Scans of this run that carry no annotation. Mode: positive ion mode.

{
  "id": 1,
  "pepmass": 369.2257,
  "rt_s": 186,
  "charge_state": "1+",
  "peak_list": [[59.050,6],[72.081,5],[84.081,12],[86.097,11],[89.060,14],[91.889,9],[95.086,7],[105.070,6],[116.002,5],[116.071,6],[121.126,4],[124.939,5],[166.086,6],[209.129,5],[285.161,9],[307.055,5],[369.226,100]]
}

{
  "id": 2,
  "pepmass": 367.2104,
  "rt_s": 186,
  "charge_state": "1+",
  "peak_list": [[65.939,2],[67.055,3],[71.049,3],[81.070,4],[84.081,5],[86.097,4],[91.889,5],[100.982,3],[115.968,3],[123.081,5],[136.169,3],[137.097,3],[168.102,5],[173.833,3],[188.877,3],[239.126,3],[265.313,3],[327.005,3],[330.867,3],[335.057,3],[348.160,3],[349.164,4],[367.210,100]]
}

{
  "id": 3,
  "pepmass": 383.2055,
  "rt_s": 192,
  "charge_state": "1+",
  "peak_list": [[81.070,11],[86.097,14],[91.889,9],[102.062,7],[109.102,12],[124.076,20],[131.086,6],[146.926,7],[155.021,7],[180.102,9],[245.048,16],[267.210,9],[300.937,7],[365.195,15],[383.205,100]]
}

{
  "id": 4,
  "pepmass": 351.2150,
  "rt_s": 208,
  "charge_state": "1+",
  "peak_list": [[81.034,8],[81.070,12],[83.049,6],[91.890,11],[93.070,10],[95.086,13],[105.070,7],[107.086,10],[119.086,6],[131.086,9],[135.081,8],[135.117,7],[145.102,9],[153.128,9],[155.086,7],[159.092,8],[163.112,7],[188.071,13],[217.123,7],[297.205,7],[301.833,6],[333.204,9],[351.214,100]]
}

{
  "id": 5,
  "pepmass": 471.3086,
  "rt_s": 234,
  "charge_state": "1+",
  "peak_list": [[54.956,4],[81.070,15],[90.863,4],[93.070,7],[95.086,9],[109.102,11],[121.101,5],[133.101,5],[144.179,4],[148.006,5],[149.096,4],[149.133,5],[189.091,5],[202.244,5],[208.214,5],[227.144,5],[227.180,6],[239.180,4],[255.918,5],[277.005,5],[328.682,5],[357.281,5],[452.365,5],[471.308,100]]
}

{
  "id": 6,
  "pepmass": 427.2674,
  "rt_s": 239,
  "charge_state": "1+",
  "peak_list": [[61.052,3],[81.070,3],[81.934,2],[85.065,4],[88.040,3],[91.890,3],[93.070,3],[95.049,3],[95.086,7],[99.044,2],[107.086,6],[121.102,4],[133.065,5],[133.102,3],[159.117,2],[167.108,2],[183.118,3],[185.133,3],[243.196,5],[332.911,2],[339.233,3],[355.227,4],[355.263,3],[357.206,2],[375.216,5],[375.255,3],[427.267,100]]
}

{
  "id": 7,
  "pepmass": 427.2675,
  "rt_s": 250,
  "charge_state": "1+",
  "peak_list": [[81.070,5],[83.086,4],[91.888,4],[91.890,6],[93.070,5],[95.086,6],[107.086,4],[111.044,5],[115.116,4],[133.102,5],[135.080,5],[163.112,4],[358.748,5],[427.268,100]]
}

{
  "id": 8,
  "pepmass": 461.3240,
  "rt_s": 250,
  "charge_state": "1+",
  "peak_list": [[57.992,6],[58.924,5],[81.070,11],[86.097,6],[91.889,9],[95.086,11],[97.065,8],[113.872,7],[123.117,7],[149.132,7],[160.112,7],[255.174,9],[285.946,7],[379.777,7],[450.704,8],[461.324,100]]
}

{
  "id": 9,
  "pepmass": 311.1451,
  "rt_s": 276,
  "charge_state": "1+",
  "peak_list": [[51.895,10],[58.906,11],[69.070,13],[81.070,26],[83.086,10],[90.977,17],[95.086,11],[109.102,21],[190.123,15],[192.998,12],[193.006,12],[209.118,30],[237.054,11],[237.112,21],[253.144,12],[275.203,14],[311.145,100]]
}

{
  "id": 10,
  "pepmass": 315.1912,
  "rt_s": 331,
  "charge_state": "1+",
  "peak_list": [[57.070,5],[59.908,5],[72.952,5],[80.025,5],[83.033,6],[91.931,5],[95.085,8],[128.881,6],[128.954,6],[141.007,6],[149.054,6],[149.060,14],[212.816,6],[223.099,6],[299.145,6],[315.191,100]]
}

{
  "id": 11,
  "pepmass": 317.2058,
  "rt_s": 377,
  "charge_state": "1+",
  "peak_list": [[55.055,6],[57.070,6],[62.982,4],[74.979,4],[87.116,4],[90.976,9],[95.085,7],[97.065,7],[101.060,6],[107.085,5],[109.101,11],[169.085,6],[219.995,4],[221.153,4],[225.113,5],[273.160,5],[317.206,100]]
}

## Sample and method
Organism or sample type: Homo sapiens
MS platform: Q Exactive
Preparation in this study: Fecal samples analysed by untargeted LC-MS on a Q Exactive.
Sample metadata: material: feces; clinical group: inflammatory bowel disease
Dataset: IBD Stool Samples Metabolomics
Repository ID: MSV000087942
